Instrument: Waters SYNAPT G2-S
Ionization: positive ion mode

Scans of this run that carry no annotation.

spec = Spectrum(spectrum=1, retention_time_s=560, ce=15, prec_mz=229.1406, msms={121.0657: 62, 132.0832: 26, 147.0915: 21, 159.0782: 21, 189.1098: 31, 201.0438: 25, 203.0763: 35, 229.1423: 100})

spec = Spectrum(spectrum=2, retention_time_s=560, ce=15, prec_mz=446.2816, msms={132.0322: 44, 142.9412: 28, 156.1256: 50, 174.9390: 80, 195.9173: 46, 197.1264: 24, 239.0938: 26, 247.1461: 34, 274.1544: 39, 283.8555: 47, 311.1282: 42, 312.1335: 45, 316.1001: 46, 319.0442: 31, 326.8523: 33, 327.0992: 42, 335.1028: 44, 349.2841: 36, 350.2852: 31, 354.9055: 33, 389.1750: 52, 446.2865: 100})

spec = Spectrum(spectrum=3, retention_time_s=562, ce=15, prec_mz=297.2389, msms={122.0044: 56, 124.0075: 27, 128.0863: 31, 129.0720: 29, 130.8548: 35, 158.0792: 25, 163.2070: 24, 164.7933: 26, 173.8053: 24, 179.1035: 48, 182.9722: 56, 193.8739: 26, 209.9219: 26, 219.2383: 56, 226.8265: 33, 233.2899: 59, 234.1705: 46, 242.1996: 30, 257.1192: 25, 269.9225: 26, 275.0316: 26, 297.2390: 100})

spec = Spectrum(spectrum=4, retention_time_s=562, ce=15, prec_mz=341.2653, msms={107.0280: 2, 113.0680: 2, 134.0764: 2, 142.9387: 9, 148.1950: 3, 149.8917: 3, 157.0887: 3, 163.0758: 7, 171.0637: 4, 241.1399: 8, 245.1891: 5, 255.2556: 2, 280.1588: 5, 286.8292: 3, 287.7726: 5, 297.2905: 2, 298.2786: 3, 299.1852: 6, 299.8584: 3, 301.1457: 6, 325.6558: 5, 341.2654: 100})

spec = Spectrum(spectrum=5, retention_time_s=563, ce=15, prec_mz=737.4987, msms={152.0233: 9, 266.0798: 7, 345.9395: 8, 354.3435: 8, 400.7441: 9, 438.7581: 8, 455.0803: 7, 459.5397: 7, 525.9692: 10, 532.8403: 9, 557.7693: 7, 589.9384: 7, 632.1665: 7, 639.0070: 9, 669.5261: 8, 672.7295: 7, 695.4017: 7, 697.6889: 7, 701.5115: 7, 703.4271: 10, 705.7103: 7, 737.4993: 100})

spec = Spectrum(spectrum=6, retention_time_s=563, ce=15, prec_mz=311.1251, msms={135.0801: 37, 138.0546: 90, 145.9936: 76, 149.1181: 71, 160.0999: 37, 163.0808: 51, 171.0721: 59, 185.8883: 34, 200.1150: 100, 229.0731: 44, 229.0973: 83, 230.1335: 49, 230.9359: 73, 246.9933: 34, 255.0635: 93, 268.0547: 88, 279.1308: 46, 294.0173: 66})

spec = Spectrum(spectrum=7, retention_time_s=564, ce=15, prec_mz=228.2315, msms={121.0893: 39, 135.1006: 86, 144.0832: 100, 154.0624: 37, 165.8415: 47, 184.0978: 37, 185.0832: 73, 200.1152: 38, 200.1214: 61, 213.0993: 29, 228.2335: 57})

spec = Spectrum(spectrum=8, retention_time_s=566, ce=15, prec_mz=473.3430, msms={473.3433: 100})

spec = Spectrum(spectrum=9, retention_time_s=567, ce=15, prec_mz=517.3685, msms={165.1189: 2, 224.0367: 2, 277.9380: 3, 281.2050: 2, 297.9048: 2, 319.7359: 3, 338.8721: 2, 338.9019: 2, 346.7983: 2, 370.8727: 2, 391.2059: 3, 410.1253: 4, 415.1765: 2, 418.8944: 2, 437.2078: 2, 448.4048: 2, 448.7138: 3, 449.2074: 2, 474.6588: 2, 477.2238: 2, 504.9474: 3, 517.3678: 100})

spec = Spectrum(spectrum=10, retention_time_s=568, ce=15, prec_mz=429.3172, msms={311.2928: 1, 429.3174: 100})

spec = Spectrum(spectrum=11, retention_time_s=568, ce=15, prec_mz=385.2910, msms={156.0932: 1, 162.0672: 1, 184.8865: 1, 228.1181: 1, 232.1427: 1, 254.8639: 1, 256.1075: 1, 261.1363: 1, 335.9111: 1, 336.7829: 1, 352.3747: 1, 358.1194: 1, 359.1199: 1, 385.2916: 100})

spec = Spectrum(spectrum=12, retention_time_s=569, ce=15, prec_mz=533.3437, msms={121.0125: 39, 149.0450: 46, 185.8912: 65, 221.1738: 63, 224.0466: 63, 231.0615: 67, 233.8844: 46, 272.8640: 63, 282.0981: 39, 308.8795: 43, 309.9369: 63, 318.9587: 41, 325.1910: 41, 349.1411: 50, 419.7171: 70, 427.0246: 74, 429.2969: 100, 443.1801: 65, 449.1839: 61, 488.2199: 57, 503.1039: 43, 504.1041: 59})

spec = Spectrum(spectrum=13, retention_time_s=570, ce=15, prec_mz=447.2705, msms={101.1176: 2, 107.0058: 3, 153.0040: 4, 184.8899: 3, 223.7911: 9, 256.0746: 3, 273.2615: 2, 284.0717: 3, 289.8522: 4, 308.7716: 3, 311.1274: 5, 337.7843: 2, 346.2727: 5, 352.1551: 3, 361.1559: 2, 394.1387: 3, 400.3195: 3, 400.8449: 3, 417.0327: 2, 431.4677: 2, 435.3939: 2, 447.2704: 100})

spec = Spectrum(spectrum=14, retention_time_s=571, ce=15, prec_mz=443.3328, msms={144.0496: 2, 171.9719: 2, 184.8889: 2, 210.1156: 2, 216.8351: 2, 246.0050: 2, 269.7058: 2, 311.1201: 1, 311.1252: 3, 311.1999: 2, 328.0673: 2, 333.1249: 2, 339.8360: 3, 343.1349: 2, 354.8445: 2, 355.8065: 1, 381.2766: 3, 381.8015: 2, 387.1647: 1, 420.1538: 10, 422.0104: 3, 443.3314: 100})

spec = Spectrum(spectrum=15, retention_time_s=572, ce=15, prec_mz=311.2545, msms={109.1039: 19, 118.0782: 35, 124.0385: 23, 133.0870: 18, 133.1013: 41, 147.0907: 23, 161.0969: 31, 183.9386: 17, 184.8872: 23, 185.0391: 25, 186.8923: 24, 190.0838: 25, 195.1117: 20, 209.1184: 18, 226.2360: 20, 233.1080: 21, 256.3029: 23, 265.1608: 25, 269.9576: 23, 311.2540: 100})

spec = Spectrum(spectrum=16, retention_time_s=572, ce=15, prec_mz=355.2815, msms={127.9838: 3, 173.0918: 2, 181.1607: 3, 248.1160: 6, 256.1577: 3, 282.2806: 3, 296.2965: 5, 298.1314: 2, 303.9251: 3, 313.2006: 3, 355.2827: 100})

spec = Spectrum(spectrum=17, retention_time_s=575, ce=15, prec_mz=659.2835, msms={112.8949: 40, 133.9991: 54, 184.8850: 62, 194.9622: 62, 219.8358: 38, 232.8085: 71, 238.8844: 63, 240.0071: 46, 250.8659: 50, 296.7968: 48, 320.8643: 58, 346.7782: 42, 373.2364: 44, 377.9164: 42, 402.1884: 40, 471.8535: 54, 518.6747: 58, 535.1565: 100, 548.3637: 44, 574.4830: 52, 601.1659: 52, 629.0458: 60})

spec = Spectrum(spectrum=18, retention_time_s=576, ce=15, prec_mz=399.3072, msms={128.9523: 3, 185.0770: 3, 191.1425: 5, 198.9944: 6, 200.8613: 2, 200.8665: 4, 226.0103: 2, 237.1659: 2, 238.1265: 3, 255.1202: 3, 256.7863: 3, 264.9651: 3, 283.2690: 5, 284.2621: 4, 297.1622: 3, 314.9431: 3, 325.1201: 3, 325.9578: 2, 332.1794: 3, 359.1866: 3, 361.1961: 4, 399.3037: 100})

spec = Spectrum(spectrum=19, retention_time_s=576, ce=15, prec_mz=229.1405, msms={103.0549: 47, 117.0591: 24, 117.0674: 24, 130.0642: 32, 135.1146: 30, 142.0399: 36, 142.0870: 34, 146.1325: 56, 159.1057: 47, 161.0801: 71, 173.0792: 32, 175.0863: 46, 182.0966: 27, 183.0948: 27, 186.0895: 42, 186.1249: 32, 199.1072: 32, 205.0684: 36, 212.1405: 49, 229.1429: 100})

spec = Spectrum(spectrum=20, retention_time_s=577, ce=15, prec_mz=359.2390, msms={111.0425: 4, 157.0983: 3, 159.0671: 4, 182.8906: 4, 234.0115: 3, 235.0972: 3, 240.1132: 5, 240.2713: 5, 243.0913: 3, 290.0214: 4, 333.1770: 3, 343.1718: 5, 345.1483: 3, 359.2395: 100})

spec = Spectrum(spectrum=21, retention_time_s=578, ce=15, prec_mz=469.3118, msms={106.9609: 2, 159.0120: 2, 192.2180: 2, 220.0182: 2, 230.1851: 2, 253.9156: 2, 269.0884: 2, 290.1782: 2, 320.1931: 2, 369.2673: 3, 384.3936: 2, 403.0572: 3, 405.1795: 2, 407.4347: 2, 428.8560: 3, 433.2991: 2, 440.8802: 4, 442.3543: 2, 458.0465: 3, 459.9477: 2, 461.0779: 2, 469.3120: 100})

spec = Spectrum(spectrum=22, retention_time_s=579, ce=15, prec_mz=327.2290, msms={119.9281: 22, 132.8845: 22, 146.0945: 34, 149.1094: 46, 154.0296: 29, 161.0043: 35, 163.9936: 100, 170.0986: 32, 174.0773: 25, 186.2202: 42, 199.1832: 25, 202.8571: 29, 205.1532: 40, 212.2357: 31, 213.0541: 28, 219.2117: 46, 229.1271: 26, 253.1048: 43, 258.1339: 31, 269.0663: 23, 310.3118: 22})

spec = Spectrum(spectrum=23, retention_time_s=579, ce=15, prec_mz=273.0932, msms={111.0008: 50, 113.0249: 100, 136.0842: 63, 139.9789: 33, 158.1093: 35, 159.9664: 43, 161.1083: 33, 162.0969: 43, 183.0944: 37, 183.9134: 65, 184.0943: 48, 196.1089: 63, 197.1336: 52, 198.1302: 33, 207.0879: 54, 211.1262: 46, 231.1358: 41, 232.1032: 35, 273.0948: 35})

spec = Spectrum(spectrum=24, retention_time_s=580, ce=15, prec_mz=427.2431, msms={114.0636: 27, 134.9673: 28, 142.9421: 30, 158.0297: 22, 181.0849: 20, 196.9802: 23, 202.8899: 15, 226.0467: 30, 273.1468: 15, 287.1437: 19, 289.1225: 17, 301.1349: 51, 309.2751: 24, 311.2952: 84, 315.1263: 23, 315.9097: 20, 419.4462: 24, 427.2485: 100})

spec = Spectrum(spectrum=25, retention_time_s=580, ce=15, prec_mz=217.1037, msms={109.0112: 40, 128.0464: 28, 128.0587: 54, 128.0620: 64, 134.0842: 36, 136.0996: 51, 155.0858: 26, 160.0903: 36, 161.1105: 47, 176.0942: 40, 177.1206: 32, 203.0998: 100, 204.1270: 53, 217.1038: 83})

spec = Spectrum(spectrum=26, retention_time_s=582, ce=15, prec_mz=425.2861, msms={104.9937: 6, 135.0053: 9, 154.9512: 5, 179.0010: 7, 193.0795: 12, 196.9838: 6, 258.9816: 12, 269.8696: 11, 289.1931: 6, 289.2207: 7, 295.1012: 6, 310.2981: 5, 311.2297: 5, 315.7114: 5, 324.3236: 5, 333.3500: 12, 349.0184: 6, 360.1062: 6, 371.7537: 6, 384.9530: 5, 422.3829: 7, 425.2830: 100})

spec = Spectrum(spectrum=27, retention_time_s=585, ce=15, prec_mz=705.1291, msms={123.1209: 6, 123.9389: 7, 184.8897: 7, 230.9695: 6, 248.8681: 6, 265.9549: 7, 301.0463: 7, 333.1360: 10, 358.7560: 10, 374.0264: 9, 418.9136: 9, 422.7022: 7, 481.8325: 10, 490.2820: 9, 504.7567: 12, 520.4468: 7, 549.1519: 8, 601.0530: 7, 624.6953: 13, 641.5446: 12, 665.8845: 9, 705.1307: 100})

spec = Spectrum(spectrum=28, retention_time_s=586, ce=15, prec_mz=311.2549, msms={100.9891: 38, 106.9426: 41, 108.0765: 55, 126.8561: 49, 159.0897: 41, 165.0674: 45, 170.9838: 36, 192.7993: 57, 213.0817: 41, 226.2247: 50, 227.0712: 47, 228.7422: 41, 238.8911: 36, 249.0245: 57, 257.0034: 39, 258.0288: 36, 265.0289: 43, 268.9458: 55, 270.1665: 46, 285.7917: 86, 303.7731: 42, 311.2559: 100})

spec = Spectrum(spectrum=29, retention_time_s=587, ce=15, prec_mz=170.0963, msms={117.0572: 12, 118.0662: 12, 132.0587: 8, 132.0823: 8, 140.0486: 18, 143.0877: 18, 144.0817: 20, 150.0474: 17, 151.0550: 10, 152.0646: 8, 158.0969: 7, 170.0948: 100})

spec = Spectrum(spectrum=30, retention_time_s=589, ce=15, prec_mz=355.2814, msms={118.0853: 19, 139.1144: 29, 178.1208: 32, 185.1163: 20, 210.0958: 20, 232.8093: 26, 237.9920: 29, 254.1420: 26, 256.2128: 24, 268.9967: 22, 307.9945: 20, 309.1665: 25, 340.3555: 38, 355.2768: 100})

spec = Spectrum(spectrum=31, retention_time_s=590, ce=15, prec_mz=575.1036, msms={120.9878: 52, 122.9216: 50, 135.9763: 38, 264.9152: 39, 277.1122: 66, 350.7180: 48, 364.8563: 43, 375.3462: 46, 423.3362: 93, 430.0396: 100, 437.5229: 48, 448.8362: 48, 474.4539: 39, 524.8538: 39, 525.6070: 43, 529.9102: 52, 537.4665: 41, 537.9761: 50, 551.3314: 55, 566.7552: 66, 570.7026: 55, 575.0972: 95})

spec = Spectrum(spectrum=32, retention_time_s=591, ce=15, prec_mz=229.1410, msms={110.0704: 15, 114.0916: 17, 116.0598: 31, 132.0706: 21, 136.0848: 15, 149.0792: 13, 149.0965: 22, 159.0809: 15, 174.1278: 100, 174.2243: 15, 187.1241: 13, 213.0988: 36, 213.1468: 15, 214.1172: 16, 214.1248: 15, 229.1402: 55})

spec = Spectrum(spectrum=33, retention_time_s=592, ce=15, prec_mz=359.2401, msms={105.8941: 5, 165.0717: 3, 176.1037: 4, 185.1118: 4, 211.1305: 2, 216.0846: 3, 226.0694: 5, 256.1388: 7, 302.1522: 4, 303.1236: 5, 305.7768: 3, 313.2000: 6, 315.1408: 3, 344.3306: 5, 344.8102: 2, 359.2389: 100})

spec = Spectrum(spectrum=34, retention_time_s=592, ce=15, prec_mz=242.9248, msms={100.1138: 42, 115.0522: 38, 116.0492: 100, 123.1011: 53, 130.0734: 42, 137.0945: 44, 138.0307: 58, 141.0921: 71, 144.0569: 33, 147.0921: 64, 149.1038: 40, 162.1052: 76, 172.1125: 31, 173.1060: 60, 184.1149: 80, 186.1066: 33, 197.0568: 53, 214.1199: 36})

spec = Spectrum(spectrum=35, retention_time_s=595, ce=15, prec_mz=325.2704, msms={197.1245: 15, 212.0773: 16, 213.1961: 15, 216.0906: 21, 225.1356: 18, 227.8757: 24, 228.0818: 25, 231.1241: 15, 240.1088: 13, 246.2604: 11, 254.7191: 10, 268.1552: 24, 281.1439: 36, 282.3028: 31, 298.0921: 12, 305.7354: 24, 310.8839: 12, 325.2697: 100})

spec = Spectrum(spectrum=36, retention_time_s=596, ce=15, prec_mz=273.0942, msms={105.0708: 44, 130.0641: 44, 131.0879: 49, 151.0960: 35, 177.1357: 63, 184.0891: 63, 191.1328: 100, 194.9974: 35, 202.1262: 35, 215.1279: 42, 217.1432: 51, 228.1763: 40, 234.1580: 58, 240.8917: 81, 256.0725: 44, 263.9895: 33, 273.0946: 71})

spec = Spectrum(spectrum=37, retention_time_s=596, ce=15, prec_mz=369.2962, msms={190.9929: 7, 197.2337: 3, 213.0917: 6, 241.1665: 12, 303.6786: 4, 329.0829: 6, 366.2648: 10, 369.2988: 100})

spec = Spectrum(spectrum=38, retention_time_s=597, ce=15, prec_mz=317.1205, msms={137.1080: 42, 143.0814: 30, 145.0052: 35, 197.0938: 29, 210.0422: 88, 240.1401: 33, 261.1193: 35, 262.0843: 54, 272.1136: 58, 317.1194: 100})

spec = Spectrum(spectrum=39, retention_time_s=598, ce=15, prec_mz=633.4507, msms={159.8189: 2, 164.9707: 3, 167.8720: 3, 213.0087: 2, 301.0372: 2, 319.3622: 2, 340.4070: 3, 363.3136: 2, 366.9484: 2, 415.0667: 3, 418.0821: 2, 498.0819: 2, 498.4021: 3, 529.7806: 3, 541.4729: 2, 541.8307: 3, 558.7847: 2, 562.9561: 2, 576.9811: 3, 581.0541: 3, 587.3773: 4, 633.4510: 100})

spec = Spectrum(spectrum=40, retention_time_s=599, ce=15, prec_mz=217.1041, msms={115.0543: 42, 117.0232: 76, 125.9717: 61, 128.1638: 100, 128.9362: 42, 133.0769: 64, 134.0988: 94, 136.0873: 58, 137.0830: 91, 138.9573: 82, 143.0579: 64, 151.0544: 48, 159.0672: 52, 159.1027: 58, 172.1122: 55, 176.1157: 52, 177.0509: 88, 202.1004: 42, 204.0792: 58, 204.8860: 91})

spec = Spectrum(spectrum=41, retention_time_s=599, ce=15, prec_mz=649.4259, msms={106.9492: 13, 148.9624: 14, 158.9602: 14, 179.9814: 12, 184.8851: 16, 202.8295: 12, 221.0860: 14, 226.9489: 20, 265.1422: 11, 267.2930: 11, 283.8609: 25, 331.3270: 15, 377.6651: 11, 422.8908: 15, 435.3919: 18, 472.0340: 11, 549.5262: 15, 550.9769: 15, 583.8403: 19, 609.7640: 18, 631.4948: 32, 649.4299: 100})

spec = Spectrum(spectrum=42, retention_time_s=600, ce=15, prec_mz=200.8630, msms={109.0775: 67, 133.0647: 59, 148.0848: 52, 157.0380: 52, 165.9935: 89, 170.0844: 78, 171.1006: 100, 174.0910: 67, 178.0916: 85, 186.1163: 74, 186.1263: 56, 198.9205: 70})

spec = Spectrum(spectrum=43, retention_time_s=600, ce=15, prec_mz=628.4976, msms={152.1116: 55, 154.9475: 48, 170.1159: 100, 184.8881: 55, 200.8671: 90, 232.8056: 61, 244.0018: 74, 273.0301: 58, 273.9318: 45, 276.8837: 48, 294.9005: 77, 334.8458: 48, 363.7511: 65, 378.7371: 68, 417.2243: 84, 462.4513: 84, 513.2410: 48, 535.3430: 81, 583.4034: 45, 595.2374: 81, 596.7513: 52})

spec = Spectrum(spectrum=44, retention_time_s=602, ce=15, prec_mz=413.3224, msms={129.0721: 2, 152.0081: 2, 179.1783: 2, 187.0759: 2, 189.9803: 2, 260.1349: 2, 260.2299: 8, 276.1664: 2, 291.0852: 2, 305.0342: 2, 307.3396: 2, 311.0962: 2, 319.8777: 2, 325.3737: 2, 331.0004: 2, 379.0606: 3, 382.9008: 2, 389.4177: 3, 390.2563: 2, 397.9459: 2, 399.4368: 2, 413.3221: 100})

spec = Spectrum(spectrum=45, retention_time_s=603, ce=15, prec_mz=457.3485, msms={135.0618: 14, 173.0777: 12, 184.8884: 6, 185.8927: 6, 205.0547: 7, 252.8698: 16, 257.9627: 5, 311.2755: 6, 311.2917: 7, 324.1003: 38, 339.3203: 6, 346.7887: 8, 373.3382: 15, 383.2775: 10, 390.8123: 7, 399.0727: 5, 402.2318: 5, 457.3458: 100, 457.3552: 33})

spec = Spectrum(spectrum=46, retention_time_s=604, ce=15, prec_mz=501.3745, msms={184.8867: 67, 216.8340: 29, 238.1351: 55, 252.8768: 29, 254.9435: 63, 281.0377: 47, 284.3537: 100, 299.8640: 35, 313.0164: 35, 320.9007: 53, 330.0605: 35, 351.1980: 57, 368.7736: 67, 416.2520: 96, 430.3842: 35, 447.1283: 31, 455.2977: 31, 459.0188: 45, 463.3932: 37, 485.5623: 29, 501.3749: 76})

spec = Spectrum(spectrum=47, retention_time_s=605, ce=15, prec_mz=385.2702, msms={169.0790: 37, 175.1148: 84, 184.8880: 100, 185.1155: 45, 189.0130: 29, 200.8625: 27, 201.8629: 31, 218.8572: 29, 250.0177: 33, 256.1424: 37, 268.0837: 53, 299.0451: 55, 299.2079: 43, 312.0154: 37, 327.0758: 37, 345.2025: 57, 347.1154: 43})

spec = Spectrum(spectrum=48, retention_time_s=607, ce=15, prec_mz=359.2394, msms={116.0445: 4, 118.0274: 4, 172.8800: 6, 184.8884: 4, 196.1142: 4, 237.0334: 5, 277.2588: 4, 295.7009: 8, 298.2262: 4, 300.8018: 10, 305.1495: 6, 307.8194: 12, 321.1495: 5, 329.8414: 4, 339.6990: 7, 340.3537: 5, 346.1630: 6, 359.2371: 100})

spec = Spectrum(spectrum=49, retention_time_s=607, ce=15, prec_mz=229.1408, msms={131.0621: 80, 132.0676: 44, 134.0953: 40, 145.0770: 38, 146.0848: 58, 148.0898: 33, 149.1110: 71, 174.0880: 51, 189.1369: 100, 197.1305: 47, 202.1110: 84, 213.1094: 42, 220.8430: 33})

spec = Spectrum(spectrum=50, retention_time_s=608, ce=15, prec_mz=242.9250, msms={107.0702: 43, 132.0785: 35, 143.0494: 22, 144.0797: 57, 145.0750: 50, 148.0845: 28, 160.0857: 35, 167.0763: 47, 170.0722: 24, 172.1102: 38, 177.1123: 28, 182.0873: 22, 185.1073: 34, 185.1130: 39, 186.1013: 100, 197.1006: 54, 202.1376: 54, 226.0826: 46})

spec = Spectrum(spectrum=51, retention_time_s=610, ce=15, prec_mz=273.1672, msms={107.0736: 43, 108.8761: 100, 109.1004: 75, 113.8910: 42, 115.0534: 52, 128.8505: 42, 142.0228: 53, 157.9719: 42, 159.9502: 52, 172.0194: 43, 175.0988: 38, 192.0029: 53, 196.1120: 43, 210.8982: 48, 219.0646: 58, 233.2466: 57, 238.2681: 58, 248.2536: 40, 254.9249: 40, 259.1136: 45, 262.0059: 45, 269.8291: 47})

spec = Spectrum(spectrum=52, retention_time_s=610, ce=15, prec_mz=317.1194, msms={133.1000: 60, 177.1014: 63, 181.0732: 100, 181.0967: 73, 184.8839: 50, 187.7825: 57, 195.0982: 57, 196.2202: 62, 205.1951: 67, 232.7524: 77, 236.2198: 97, 251.1242: 53, 275.1286: 77, 279.1489: 87, 289.1776: 53})

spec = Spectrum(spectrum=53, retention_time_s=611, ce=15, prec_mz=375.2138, msms={107.0589: 59, 118.0497: 81, 148.1140: 52, 184.8857: 56, 201.1181: 89, 204.8813: 59, 209.1341: 96, 249.1109: 85, 249.9865: 100, 256.2683: 67, 298.1458: 70, 334.2323: 70, 346.0904: 85, 367.8075: 52})

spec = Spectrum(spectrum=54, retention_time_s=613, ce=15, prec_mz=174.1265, msms={121.0882: 59, 122.0827: 74, 130.0646: 59, 141.0313: 97, 143.0843: 100, 148.0622: 50, 158.0722: 47, 174.1299: 65})

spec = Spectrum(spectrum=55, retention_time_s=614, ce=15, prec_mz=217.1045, msms={105.0612: 36, 105.8490: 34, 109.0342: 41, 109.1410: 33, 124.8793: 47, 129.1112: 33, 133.0773: 40, 134.8226: 61, 136.1637: 67, 151.0017: 36, 159.0921: 38, 161.0802: 48, 163.0333: 39, 167.8193: 69, 174.1242: 34, 177.0463: 34, 178.0422: 47, 185.8807: 36, 188.0805: 55, 195.1624: 41, 198.9606: 100, 205.0642: 59})

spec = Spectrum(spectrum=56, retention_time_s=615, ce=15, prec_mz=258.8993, msms={111.0824: 42, 118.0677: 28, 120.0835: 39, 123.1132: 33, 127.0164: 33, 131.0718: 100, 133.0768: 67, 134.0978: 38, 142.0703: 22, 147.1036: 37, 151.1137: 28, 157.0667: 41, 163.0777: 28, 186.1030: 48, 189.0898: 22, 199.1167: 51, 201.1399: 24, 209.0930: 36, 224.1020: 26, 243.1737: 22})

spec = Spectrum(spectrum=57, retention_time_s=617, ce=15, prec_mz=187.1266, msms={116.0516: 84, 134.0726: 84, 135.0917: 72, 148.0848: 56, 160.0859: 76, 160.1118: 100, 163.0877: 64})

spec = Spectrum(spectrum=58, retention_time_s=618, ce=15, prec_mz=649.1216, msms={115.9170: 34, 223.9706: 24, 265.0447: 24, 281.3045: 42, 294.0920: 33, 317.7591: 100, 365.1347: 23, 381.8187: 33, 432.5213: 22, 441.4496: 33, 445.0595: 29, 446.8882: 47, 454.8331: 32, 464.2506: 29, 465.2046: 26, 516.7293: 58, 554.5178: 23, 554.9243: 31, 590.4426: 43, 596.3754: 31, 626.4056: 42, 649.1269: 81})

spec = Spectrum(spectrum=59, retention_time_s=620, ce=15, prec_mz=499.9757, msms={144.9302: 75, 201.8639: 39, 213.0458: 55, 217.8337: 32, 277.9598: 57, 285.8114: 43, 301.2109: 55, 307.7294: 48, 326.9944: 82, 362.8844: 50, 376.7619: 43, 378.2670: 100, 390.4334: 36, 399.7863: 64, 420.0809: 57})

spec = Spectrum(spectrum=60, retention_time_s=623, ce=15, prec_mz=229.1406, msms={110.1074: 30, 121.9857: 34, 127.0557: 30, 136.0944: 52, 143.1829: 100, 148.0892: 74, 149.0721: 38, 163.0889: 60, 172.0818: 34, 174.1009: 58, 174.1271: 46, 177.0268: 34, 188.1023: 34, 190.1263: 30, 200.0861: 50, 201.0425: 30, 201.9310: 42, 204.1293: 80, 211.9611: 32, 219.2710: 38, 224.0033: 38, 229.1384: 66})

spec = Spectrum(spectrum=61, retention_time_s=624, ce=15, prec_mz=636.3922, msms={108.9514: 45, 226.9477: 86, 234.8077: 62, 249.0251: 55, 255.0416: 67, 294.9959: 86, 316.9488: 67, 366.9809: 64, 398.2363: 52, 445.0891: 57, 456.6764: 45, 465.2987: 62, 468.0831: 45, 474.2581: 93, 552.2232: 45, 562.2843: 81, 563.5247: 52, 575.5180: 45, 606.3051: 95, 619.3480: 67, 621.7817: 90, 636.3896: 100})

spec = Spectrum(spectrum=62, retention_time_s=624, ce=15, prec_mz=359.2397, msms={124.0862: 6, 149.0824: 7, 172.1106: 6, 175.8469: 6, 186.0357: 9, 231.9562: 11, 231.9823: 6, 238.9696: 5, 255.1554: 4, 275.1420: 7, 301.1276: 6, 314.1792: 5, 321.2018: 6, 359.2383: 100})

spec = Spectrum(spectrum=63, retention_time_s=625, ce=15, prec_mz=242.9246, msms={100.0778: 69, 105.0455: 51, 106.0650: 59, 120.0544: 37, 124.0625: 37, 124.0886: 100, 132.0772: 29, 135.0892: 43, 144.0793: 29, 145.0613: 37, 148.0860: 39, 152.9990: 78, 183.0714: 29, 188.0796: 29, 201.1037: 33, 201.1191: 33, 210.0997: 29})
